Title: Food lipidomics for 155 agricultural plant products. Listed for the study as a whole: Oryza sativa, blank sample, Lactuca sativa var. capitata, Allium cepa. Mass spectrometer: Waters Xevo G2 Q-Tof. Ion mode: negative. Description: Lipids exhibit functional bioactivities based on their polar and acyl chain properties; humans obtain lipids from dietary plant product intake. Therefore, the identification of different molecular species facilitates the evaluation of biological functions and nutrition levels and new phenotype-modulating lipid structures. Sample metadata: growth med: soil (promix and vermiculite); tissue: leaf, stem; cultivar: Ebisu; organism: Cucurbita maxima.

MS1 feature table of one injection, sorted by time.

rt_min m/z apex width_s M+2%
5.02 831.596 4.5e2 2 -
5.02 989.651 2.8e2 1 -
5.02 195.809 7.7e2 5 -
5.02 803.575 4.0e2 2 -
5.02 973.526 2.5e2 1 -
5.02 823.513 2.0e2 1 -
5.02 829.570 4.4e2 1 -
5.02 100.930 3.3e2 2 -
5.02 826.555 2.4e2 2 -
5.03 543.464 6.0e2 4 -
5.03 801.555 4.3e2 8 -
5.03 942.653 4.1e2 4 -
5.03 219.846 3.6e2 2 -
5.03 882.552 2.4e2 4 -
5.03 1035.669 2.2e2 3 -
5.03 912.690 4.7e2 3 -
5.03 1005.481 3.8e2 2 -
5.03 160.844 3.5e2 3 -
5.03 928.614 3.4e2 2 -
5.03 137.009 3.1e2 3 -
5.03 1022.518 2.5e2 4 -
5.03 696.470 2.1e2 1 -
5.04 830.595 6.5e2 4 -
5.04 858.605 5.5e2 2 -
5.04 693.446 5.2e2 2 -
5.04 974.721 3.3e2 2 -
5.04 822.521 2.6e2 2 -
5.04 871.622 2.2e2 3 -
5.04 912.677 2.1e2 2 -
5.04 877.682 4.4e2 1 -
5.04 772.565 3.6e2 2 -
5.04 1021.501 2.8e2 2 -
5.04 1036.640 2.3e2 2 -
5.04 926.626 8.2e2 1 -
5.04 199.802 4.7e2 2 -
5.05 1014.503 2.3e2 3 -
5.05 1033.655 6.0e2 3 -
5.05 1000.527 3.8e2 3 -
5.05 868.541 2.5e2 2 -
5.05 839.574 2.1e2 2 -
